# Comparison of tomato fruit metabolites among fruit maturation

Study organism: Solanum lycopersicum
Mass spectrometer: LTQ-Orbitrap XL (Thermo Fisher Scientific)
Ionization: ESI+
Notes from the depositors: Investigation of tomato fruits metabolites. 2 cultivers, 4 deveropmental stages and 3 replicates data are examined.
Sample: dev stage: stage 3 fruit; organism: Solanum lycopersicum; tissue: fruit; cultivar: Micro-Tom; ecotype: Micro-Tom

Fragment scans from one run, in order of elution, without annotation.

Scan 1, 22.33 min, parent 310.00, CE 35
267.71 = 2 | 309.68 = 100

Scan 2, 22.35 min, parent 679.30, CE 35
464.06 = 6 | 507.88 = 10 | 521.96 = 56 | 525.87 = 4 | 602.96 = 4 | 619.00 = 5 | 628.90 = 8 | 642.93 = 61 | 646.93 = 100 | 660.88 = 17

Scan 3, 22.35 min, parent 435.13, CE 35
272.80 = 100 | 434.74 = 22

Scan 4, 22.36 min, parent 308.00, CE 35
265.67 = 2 | 289.88 = 1 | 307.69 = 100

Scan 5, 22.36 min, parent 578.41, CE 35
324.66 = 1 | 486.19 = 1 | 560.07 = 1 | 561.05 = 2 | 578.16 = 100

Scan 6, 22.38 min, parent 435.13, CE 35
272.84 = 100 | 434.81 = 22

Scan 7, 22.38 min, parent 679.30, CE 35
463.91 = 5 | 507.74 = 8 | 521.88 = 54 | 525.85 = 5 | 618.94 = 6 | 628.96 = 8 | 642.90 = 57 | 646.90 = 100 | 660.77 = 15 | 661.93 = 4

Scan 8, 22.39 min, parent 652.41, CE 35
574.17 = 6 | 592.09 = 100 | 593.12 = 14 | 634.02 = 10 | 652.10 = 9

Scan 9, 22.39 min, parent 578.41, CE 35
560.13 = 1 | 561.29 = 2 | 569.36 = 1 | 578.19 = 100

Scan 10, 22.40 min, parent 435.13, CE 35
272.79 = 100 | 434.79 = 23

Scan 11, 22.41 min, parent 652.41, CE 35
574.17 = 7 | 592.13 = 100 | 593.22 = 8 | 634.04 = 10 | 652.12 = 7

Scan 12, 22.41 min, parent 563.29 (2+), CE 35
294.68 = 13 | 324.78 = 5 | 406.97 = 2 | 455.85 = 4 | 456.49 = 17 | 473.00 = 5 | 490.03 = 14 | 553.92 = 3 | 652.04 = 100 | 653.10 = 16

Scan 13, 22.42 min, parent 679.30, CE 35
463.95 = 5 | 507.75 = 9 | 521.83 = 48 | 525.92 = 4 | 618.84 = 6 | 629.05 = 7 | 642.91 = 49 | 646.90 = 100 | 647.88 = 4 | 660.87 = 15

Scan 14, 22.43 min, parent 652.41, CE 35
574.15 = 5 | 592.12 = 100 | 593.13 = 11 | 634.04 = 10 | 652.08 = 8

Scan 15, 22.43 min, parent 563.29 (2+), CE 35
294.78 = 14 | 324.71 = 5 | 406.87 = 3 | 456.46 = 20 | 473.02 = 6 | 487.82 = 3 | 490.07 = 14 | 553.97 = 4 | 652.11 = 100 | 653.04 = 3

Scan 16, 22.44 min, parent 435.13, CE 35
272.77 = 100 | 434.78 = 25

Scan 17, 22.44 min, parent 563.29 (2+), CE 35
294.76 = 12 | 324.65 = 4 | 456.42 = 20 | 472.26 = 2 | 473.01 = 4 | 490.05 = 13 | 554.21 = 3 | 652.06 = 100 | 653.08 = 13

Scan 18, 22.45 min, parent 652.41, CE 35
574.06 = 6 | 592.14 = 100 | 593.12 = 12 | 634.00 = 10 | 652.08 = 8

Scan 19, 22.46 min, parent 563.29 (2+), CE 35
294.75 = 13 | 324.66 = 5 | 406.81 = 3 | 455.71 = 3 | 456.48 = 21 | 472.94 = 6 | 490.04 = 14 | 554.16 = 2 | 652.05 = 100 | 653.19 = 6

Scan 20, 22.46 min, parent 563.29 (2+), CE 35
294.69 = 14 | 324.62 = 5 | 406.86 = 3 | 455.85 = 5 | 456.53 = 19 | 472.76 = 6 | 490.04 = 11 | 554.12 = 4 | 652.10 = 100 | 653.08 = 20

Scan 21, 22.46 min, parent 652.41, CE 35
575.04 = 6 | 593.06 = 100 | 594.13 = 6 | 635.05 = 10

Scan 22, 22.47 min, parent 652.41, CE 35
574.16 = 5 | 592.06 = 100 | 593.12 = 10 | 634.02 = 11 | 652.11 = 8

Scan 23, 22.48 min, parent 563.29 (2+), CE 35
294.71 = 13 | 324.61 = 5 | 456.45 = 20 | 472.44 = 4 | 473.08 = 3 | 487.78 = 2 | 490.00 = 14 | 553.86 = 3 | 652.03 = 100 | 653.13 = 4

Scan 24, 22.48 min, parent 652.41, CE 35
575.03 = 7 | 593.08 = 100 | 594.16 = 7 | 635.09 = 9

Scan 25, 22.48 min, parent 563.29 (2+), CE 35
294.64 = 13 | 324.61 = 5 | 406.92 = 3 | 455.78 = 3 | 456.49 = 17 | 472.86 = 6 | 490.01 = 11 | 554.19 = 3 | 652.07 = 100 | 653.10 = 11

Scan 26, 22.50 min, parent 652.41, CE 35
574.11 = 5 | 592.11 = 100 | 593.08 = 13 | 634.03 = 10 | 652.09 = 8

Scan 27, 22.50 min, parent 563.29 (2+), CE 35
294.65 = 14 | 324.64 = 5 | 455.78 = 4 | 456.53 = 19 | 473.23 = 5 | 487.90 = 3 | 489.99 = 12 | 491.06 = 4 | 652.11 = 100 | 653.13 = 44

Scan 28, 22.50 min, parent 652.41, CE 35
575.14 = 6 | 593.08 = 100 | 594.16 = 6 | 635.12 = 10

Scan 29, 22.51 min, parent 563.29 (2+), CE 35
294.74 = 12 | 324.68 = 4 | 455.91 = 5 | 456.53 = 18 | 472.23 = 2 | 473.22 = 6 | 490.04 = 11 | 553.95 = 3 | 652.07 = 100 | 653.09 = 14

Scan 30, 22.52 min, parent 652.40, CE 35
574.12 = 5 | 592.11 = 100 | 593.09 = 14 | 634.01 = 11 | 652.13 = 9

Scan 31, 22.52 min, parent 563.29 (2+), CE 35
294.72 = 14 | 324.64 = 6 | 455.86 = 5 | 456.50 = 19 | 472.94 = 7 | 488.02 = 2 | 490.07 = 13 | 491.07 = 2 | 652.05 = 100 | 653.09 = 37

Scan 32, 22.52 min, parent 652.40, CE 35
575.13 = 5 | 593.06 = 100 | 594.15 = 7 | 635.09 = 11

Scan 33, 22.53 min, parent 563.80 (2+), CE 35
294.69 = 11 | 324.64 = 4 | 455.91 = 6 | 456.51 = 14 | 473.01 = 5 | 490.00 = 12 | 553.97 = 3 | 652.06 = 100 | 653.19 = 12

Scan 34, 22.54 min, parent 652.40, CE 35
574.09 = 5 | 592.14 = 100 | 593.23 = 15 | 634.04 = 10 | 652.04 = 9

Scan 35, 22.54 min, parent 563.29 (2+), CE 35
294.68 = 14 | 324.64 = 5 | 407.04 = 2 | 456.41 = 21 | 473.16 = 6 | 490.05 = 12 | 491.12 = 3 | 553.71 = 2 | 652.06 = 100 | 653.10 = 36

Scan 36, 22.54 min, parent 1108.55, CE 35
1030.18 = 5 | 1048.21 = 100 | 1049.21 = 5 | 1090.22 = 9

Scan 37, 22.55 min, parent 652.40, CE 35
575.13 = 5 | 593.05 = 100 | 594.15 = 7 | 635.04 = 10

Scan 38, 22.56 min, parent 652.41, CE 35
574.10 = 6 | 592.15 = 100 | 593.12 = 19 | 634.04 = 10 | 652.07 = 9

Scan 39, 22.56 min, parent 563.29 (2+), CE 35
294.68 = 15 | 324.65 = 5 | 455.81 = 6 | 456.50 = 20 | 472.39 = 3 | 473.16 = 5 | 490.07 = 14 | 553.91 = 3 | 652.07 = 100 | 653.09 = 25

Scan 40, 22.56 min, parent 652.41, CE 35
575.16 = 5 | 593.05 = 100 | 594.09 = 5 | 635.03 = 11

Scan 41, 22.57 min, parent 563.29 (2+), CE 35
294.68 = 13 | 324.69 = 4 | 455.78 = 3 | 456.50 = 18 | 473.18 = 6 | 488.00 = 3 | 490.02 = 11 | 491.13 = 3 | 652.12 = 100 | 653.10 = 28

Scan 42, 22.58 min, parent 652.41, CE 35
574.15 = 6 | 592.13 = 100 | 593.18 = 13 | 634.08 = 10 | 652.09 = 8

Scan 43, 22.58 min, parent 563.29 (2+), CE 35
294.71 = 15 | 324.62 = 4 | 406.88 = 3 | 455.67 = 3 | 456.50 = 21 | 472.54 = 3 | 473.24 = 5 | 490.11 = 13 | 652.06 = 100 | 653.08 = 37

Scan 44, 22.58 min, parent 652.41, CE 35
575.15 = 5 | 592.25 = 9 | 593.14 = 100 | 594.15 = 7 | 635.07 = 11

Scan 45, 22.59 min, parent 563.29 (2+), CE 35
294.71 = 14 | 324.71 = 4 | 407.16 = 2 | 455.83 = 5 | 456.51 = 17 | 472.93 = 7 | 490.10 = 12 | 554.16 = 3 | 652.06 = 100 | 653.17 = 22

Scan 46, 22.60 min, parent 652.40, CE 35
574.15 = 6 | 592.11 = 100 | 593.21 = 13 | 634.10 = 11 | 652.09 = 9

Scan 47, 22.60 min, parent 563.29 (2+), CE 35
294.71 = 13 | 324.70 = 4 | 406.85 = 3 | 455.87 = 5 | 456.50 = 18 | 472.91 = 6 | 487.85 = 3 | 490.03 = 12 | 652.08 = 100 | 653.10 = 31

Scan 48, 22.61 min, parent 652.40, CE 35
575.16 = 5 | 593.09 = 100 | 594.10 = 6 | 635.08 = 10

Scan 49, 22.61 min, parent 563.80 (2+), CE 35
294.67 = 12 | 324.64 = 5 | 406.92 = 3 | 456.50 = 21 | 472.96 = 6 | 490.04 = 11 | 491.06 = 3 | 553.96 = 4 | 652.14 = 100 | 653.16 = 28

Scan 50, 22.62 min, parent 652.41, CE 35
574.11 = 5 | 592.11 = 100 | 593.24 = 14 | 634.02 = 11 | 652.18 = 8

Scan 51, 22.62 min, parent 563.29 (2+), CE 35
294.71 = 15 | 324.79 = 4 | 455.79 = 3 | 456.50 = 20 | 472.18 = 2 | 473.01 = 6 | 490.07 = 12 | 553.98 = 2 | 652.11 = 100 | 653.18 = 10

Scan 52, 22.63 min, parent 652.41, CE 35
575.18 = 5 | 593.05 = 100 | 594.12 = 7 | 635.07 = 10

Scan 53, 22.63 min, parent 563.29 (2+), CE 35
294.72 = 14 | 324.69 = 5 | 455.62 = 3 | 456.47 = 23 | 473.00 = 7 | 490.02 = 13 | 491.07 = 3 | 554.26 = 2 | 652.10 = 100 | 653.12 = 34

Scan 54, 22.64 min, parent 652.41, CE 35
574.12 = 6 | 592.12 = 100 | 593.20 = 15 | 634.04 = 11 | 635.01 = 2 | 652.05 = 9

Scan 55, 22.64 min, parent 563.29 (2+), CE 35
294.72 = 13 | 324.72 = 4 | 406.92 = 2 | 455.74 = 5 | 456.48 = 20 | 473.04 = 5 | 490.10 = 13 | 554.03 = 3 | 652.10 = 100 | 653.16 = 10

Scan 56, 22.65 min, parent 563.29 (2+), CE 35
294.68 = 12 | 324.63 = 4 | 406.69 = 3 | 455.79 = 3 | 456.55 = 18 | 473.14 = 6 | 490.06 = 12 | 554.25 = 2 | 652.12 = 100 | 653.07 = 22

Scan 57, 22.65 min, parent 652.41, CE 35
575.09 = 6 | 592.32 = 9 | 593.20 = 100 | 594.17 = 7 | 635.08 = 11

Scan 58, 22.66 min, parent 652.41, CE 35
574.19 = 5 | 592.09 = 100 | 593.13 = 12 | 634.02 = 10 | 652.20 = 7

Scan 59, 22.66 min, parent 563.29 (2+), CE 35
294.78 = 13 | 324.77 = 4 | 406.51 = 2 | 455.53 = 2 | 456.48 = 23 | 472.86 = 6 | 490.18 = 12 | 553.99 = 2 | 652.06 = 100 | 653.14 = 5

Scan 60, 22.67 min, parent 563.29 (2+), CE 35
294.70 = 13 | 324.62 = 5 | 406.89 = 3 | 456.43 = 22 | 473.12 = 7 | 490.08 = 11 | 491.09 = 2 | 554.10 = 3 | 652.06 = 100 | 653.11 = 28

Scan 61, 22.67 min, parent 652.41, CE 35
575.21 = 5 | 592.39 = 13 | 593.16 = 100 | 594.18 = 7 | 634.99 = 11

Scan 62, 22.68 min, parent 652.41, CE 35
574.13 = 6 | 592.15 = 100 | 593.13 = 14 | 634.03 = 11 | 652.10 = 8

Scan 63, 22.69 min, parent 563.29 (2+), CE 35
294.69 = 15 | 324.67 = 4 | 406.88 = 2 | 455.89 = 5 | 456.56 = 17 | 472.85 = 6 | 490.08 = 13 | 553.92 = 3 | 652.11 = 100 | 653.09 = 8

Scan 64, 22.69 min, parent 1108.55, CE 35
1030.21 = 5 | 1048.21 = 100 | 1049.26 = 4 | 1090.16 = 11

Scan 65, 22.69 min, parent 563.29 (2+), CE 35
294.71 = 13 | 324.70 = 4 | 406.80 = 3 | 455.81 = 5 | 456.52 = 18 | 473.00 = 6 | 490.04 = 12 | 553.95 = 2 | 652.09 = 100 | 653.09 = 19

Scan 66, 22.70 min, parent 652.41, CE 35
574.17 = 6 | 592.11 = 100 | 593.11 = 9 | 634.05 = 10 | 652.11 = 8

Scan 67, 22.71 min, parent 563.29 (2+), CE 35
294.69 = 16 | 324.62 = 5 | 406.88 = 3 | 455.77 = 4 | 456.53 = 20 | 472.92 = 7 | 490.02 = 14 | 553.80 = 3 | 652.08 = 100 | 653.11 = 19

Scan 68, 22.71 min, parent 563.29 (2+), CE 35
294.71 = 13 | 324.64 = 5 | 406.99 = 2 | 456.40 = 21 | 472.92 = 5 | 487.76 = 2 | 490.07 = 12 | 554.03 = 3 | 652.02 = 100 | 653.18 = 18

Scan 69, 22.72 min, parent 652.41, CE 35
575.19 = 6 | 593.08 = 100 | 594.12 = 4 | 635.04 = 10

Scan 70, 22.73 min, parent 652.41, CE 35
574.09 = 5 | 592.14 = 100 | 593.16 = 13 | 634.04 = 10 | 635.11 = 2 | 652.16 = 9

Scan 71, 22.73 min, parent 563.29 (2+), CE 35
294.67 = 13 | 324.67 = 5 | 455.93 = 5 | 456.57 = 18 | 472.80 = 7 | 487.86 = 2 | 490.07 = 14 | 553.97 = 2 | 652.11 = 100 | 653.07 = 11

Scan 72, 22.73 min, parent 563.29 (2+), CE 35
294.72 = 12 | 324.62 = 4 | 406.86 = 2 | 455.59 = 2 | 456.52 = 16 | 473.03 = 5 | 490.08 = 12 | 554.01 = 4 | 652.12 = 100 | 653.13 = 11

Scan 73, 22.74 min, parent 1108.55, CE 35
1030.20 = 4 | 1048.23 = 100 | 1049.14 = 5 | 1090.18 = 10

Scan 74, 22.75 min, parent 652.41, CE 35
574.15 = 7 | 592.15 = 100 | 593.14 = 9 | 634.06 = 10 | 652.08 = 7

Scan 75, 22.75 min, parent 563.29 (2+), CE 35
294.66 = 13 | 324.65 = 4 | 455.86 = 5 | 456.54 = 17 | 472.43 = 4 | 473.16 = 4 | 490.02 = 13 | 553.82 = 3 | 652.08 = 100 | 653.14 = 8

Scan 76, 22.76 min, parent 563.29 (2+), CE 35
294.75 = 16 | 324.70 = 5 | 455.95 = 7 | 456.62 = 17 | 472.95 = 6 | 488.20 = 3 | 490.07 = 11 | 491.14 = 5 | 652.08 = 100 | 653.10 = 43

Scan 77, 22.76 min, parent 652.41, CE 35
575.11 = 6 | 592.42 = 15 | 593.17 = 100 | 594.08 = 8 | 635.09 = 12

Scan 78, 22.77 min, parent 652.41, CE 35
574.10 = 6 | 592.13 = 100 | 593.22 = 18 | 634.07 = 10 | 635.15 = 2 | 652.19 = 10

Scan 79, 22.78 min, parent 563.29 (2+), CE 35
294.72 = 15 | 324.69 = 5 | 406.75 = 3 | 456.36 = 24 | 472.83 = 7 | 487.93 = 2 | 490.05 = 12 | 554.06 = 3 | 652.10 = 100 | 653.12 = 16

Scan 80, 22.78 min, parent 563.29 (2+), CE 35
294.72 = 17 | 324.72 = 6 | 456.57 = 25 | 457.69 = 5 | 473.19 = 8 | 488.27 = 3 | 490.10 = 13 | 491.11 = 5 | 652.13 = 100 | 653.08 = 51

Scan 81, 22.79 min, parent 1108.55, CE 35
490.13 = 2 | 1030.24 = 5 | 1048.23 = 100 | 1049.28 = 6 | 1090.18 = 10

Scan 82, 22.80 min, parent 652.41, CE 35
574.13 = 5 | 592.12 = 100 | 593.20 = 16 | 634.07 = 11 | 635.12 = 2 | 652.04 = 9

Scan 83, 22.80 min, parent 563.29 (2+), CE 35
294.65 = 14 | 324.69 = 5 | 406.99 = 3 | 455.71 = 3 | 456.50 = 18 | 472.50 = 3 | 473.18 = 4 | 490.02 = 12 | 652.09 = 100 | 653.12 = 23

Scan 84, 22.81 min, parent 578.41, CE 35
561.18 = 2 | 578.16 = 100

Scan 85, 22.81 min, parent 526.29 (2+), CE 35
294.64 = 14 | 324.62 = 5 | 416.11 = 11 | 436.10 = 10 | 455.79 = 6 | 456.52 = 24 | 457.49 = 5 | 517.55 = 4 | 578.10 = 100 | 579.16 = 40

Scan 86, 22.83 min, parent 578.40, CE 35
560.19 = 1 | 561.31 = 1 | 578.20 = 100

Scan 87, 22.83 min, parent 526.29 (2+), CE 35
294.69 = 15 | 324.70 = 5 | 416.13 = 10 | 417.11 = 7 | 436.49 = 8 | 456.51 = 29 | 457.50 = 7 | 560.21 = 4 | 578.16 = 100 | 579.13 = 72

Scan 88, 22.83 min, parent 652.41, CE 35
574.12 = 6 | 592.16 = 100 | 593.11 = 11 | 633.99 = 11 | 652.11 = 8

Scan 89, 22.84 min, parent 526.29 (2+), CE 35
294.70 = 8 | 324.68 = 3 | 416.09 = 6 | 417.21 = 4 | 435.99 = 4 | 456.51 = 18 | 457.66 = 4 | 516.95 = 2 | 578.17 = 100 | 579.17 = 38

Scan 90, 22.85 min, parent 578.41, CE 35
561.18 = 2 | 578.17 = 100

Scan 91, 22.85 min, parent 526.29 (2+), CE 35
294.70 = 15 | 324.75 = 5 | 416.11 = 13 | 436.01 = 5 | 455.83 = 7 | 456.50 = 24 | 516.90 = 4 | 578.13 = 100 | 579.16 = 12 | 618.61 = 3

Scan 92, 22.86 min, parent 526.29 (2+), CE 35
294.79 = 12 | 324.77 = 4 | 416.19 = 9 | 417.22 = 4 | 436.36 = 8 | 456.56 = 21 | 457.62 = 6 | 578.26 = 100 | 579.12 = 44 | 580.15 = 5

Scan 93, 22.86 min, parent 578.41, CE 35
254.82 = 3 | 382.34 = 4 | 436.05 = 4 | 519.39 = 3 | 549.94 = 5 | 555.54 = 9 | 560.24 = 29 | 561.19 = 79 | 562.29 = 100 | 570.54 = 5

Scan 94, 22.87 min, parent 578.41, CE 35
561.18 = 1 | 578.15 = 100

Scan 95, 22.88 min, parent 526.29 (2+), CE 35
294.69 = 15 | 324.63 = 4 | 369.89 = 3 | 416.13 = 11 | 435.76 = 8 | 455.66 = 7 | 456.49 = 22 | 560.22 = 3 | 578.15 = 100 | 579.18 = 17

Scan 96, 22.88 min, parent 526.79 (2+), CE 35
294.77 = 13 | 324.80 = 4 | 416.24 = 10 | 417.19 = 5 | 436.43 = 7 | 456.62 = 24 | 457.76 = 6 | 578.21 = 100 | 579.13 = 45 | 580.15 = 7

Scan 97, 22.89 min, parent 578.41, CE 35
560.23 = 2 | 561.26 = 3 | 562.22 = 6 | 578.37 = 100

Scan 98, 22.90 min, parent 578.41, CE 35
560.26 = 1 | 561.22 = 1 | 578.18 = 100

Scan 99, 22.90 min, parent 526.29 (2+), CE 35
294.64 = 14 | 324.73 = 5 | 416.11 = 12 | 435.83 = 6 | 450.94 = 3 | 455.48 = 3 | 456.43 = 29 | 516.97 = 4 | 578.08 = 100 | 579.17 = 21

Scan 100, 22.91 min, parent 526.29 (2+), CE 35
294.71 = 13 | 324.72 = 4 | 416.17 = 9 | 417.15 = 5 | 436.37 = 7 | 455.86 = 5 | 456.63 = 20 | 457.64 = 5 | 578.19 = 100 | 579.11 = 49

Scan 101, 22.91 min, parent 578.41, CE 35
255.18 = 10 | 255.99 = 7 | 436.08 = 9 | 532.55 = 7 | 549.62 = 7 | 560.28 = 24 | 561.32 = 65 | 562.16 = 100 | 564.97 = 9 | 569.96 = 11

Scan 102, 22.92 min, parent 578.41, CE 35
560.30 = 1 | 561.23 = 1 | 578.19 = 100

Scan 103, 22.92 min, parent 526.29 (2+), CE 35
294.72 = 14 | 324.72 = 5 | 416.09 = 11 | 435.42 = 2 | 436.12 = 6 | 455.58 = 3 | 456.42 = 28 | 517.19 = 3 | 578.13 = 100 | 579.17 = 25

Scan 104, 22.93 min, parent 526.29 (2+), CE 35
294.80 = 14 | 416.18 = 9 | 417.14 = 5 | 436.36 = 8 | 455.90 = 5 | 456.63 = 22 | 457.58 = 6 | 578.19 = 100 | 579.17 = 50 | 580.26 = 5

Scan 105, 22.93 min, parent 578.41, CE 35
255.18 = 1 | 368.09 = 1 | 436.06 = 1 | 548.58 = 1 | 549.50 = 1 | 556.21 = 1 | 560.23 = 3 | 561.16 = 8 | 562.15 = 11 | 578.18 = 100

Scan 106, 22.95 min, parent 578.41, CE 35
561.28 = 1 | 578.16 = 100

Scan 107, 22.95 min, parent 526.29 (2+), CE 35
294.70 = 15 | 324.79 = 5 | 416.08 = 12 | 435.93 = 8 | 450.86 = 3 | 455.88 = 10 | 456.52 = 21 | 516.79 = 4 | 578.16 = 100 | 579.10 = 11

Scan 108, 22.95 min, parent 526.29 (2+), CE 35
294.67 = 10 | 324.68 = 4 | 416.20 = 7 | 417.12 = 5 | 436.32 = 7 | 455.60 = 3 | 456.53 = 21 | 457.57 = 6 | 578.17 = 100 | 579.13 = 51

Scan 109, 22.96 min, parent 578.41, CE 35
560.41 = 2 | 561.26 = 5 | 562.18 = 6 | 578.42 = 100

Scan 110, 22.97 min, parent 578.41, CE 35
561.17 = 2 | 578.14 = 100

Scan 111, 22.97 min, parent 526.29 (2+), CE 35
294.70 = 13 | 324.64 = 4 | 370.04 = 3 | 416.13 = 15 | 436.17 = 6 | 455.70 = 4 | 456.49 = 26 | 516.88 = 4 | 578.18 = 100 | 579.16 = 6

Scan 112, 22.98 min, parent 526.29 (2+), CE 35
294.72 = 11 | 324.75 = 4 | 416.22 = 8 | 417.20 = 5 | 436.48 = 6 | 455.89 = 4 | 456.61 = 19 | 457.57 = 7 | 578.19 = 100 | 579.13 = 57

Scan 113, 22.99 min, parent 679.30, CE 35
464.03 = 4 | 489.95 = 3 | 507.82 = 7 | 521.82 = 22 | 602.93 = 3 | 618.98 = 3 | 628.83 = 6 | 642.86 = 11 | 646.90 = 100 | 660.90 = 5

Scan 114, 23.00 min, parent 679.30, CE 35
432.86 = 3 | 464.05 = 5 | 507.82 = 8 | 521.90 = 22 | 602.98 = 2 | 618.97 = 3 | 628.93 = 6 | 642.92 = 11 | 646.94 = 100 | 660.90 = 5

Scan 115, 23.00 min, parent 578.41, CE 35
561.24 = 2 | 578.16 = 100

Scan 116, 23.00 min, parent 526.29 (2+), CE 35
294.65 = 13 | 324.64 = 5 | 416.08 = 12 | 435.90 = 5 | 436.66 = 3 | 451.13 = 3 | 456.49 = 25 | 517.11 = 5 | 578.08 = 100 | 579.15 = 33

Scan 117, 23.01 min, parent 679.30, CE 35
465.01 = 3 | 508.78 = 6 | 521.96 = 6 | 522.92 = 15 | 604.00 = 2 | 620.00 = 2 | 629.87 = 6 | 643.89 = 11 | 647.92 = 100 | 661.85 = 4

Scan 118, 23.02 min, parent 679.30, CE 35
463.94 = 6 | 490.05 = 3 | 507.86 = 8 | 521.89 = 24 | 602.92 = 3 | 618.90 = 3 | 628.99 = 7 | 642.90 = 9 | 646.90 = 100 | 660.88 = 5
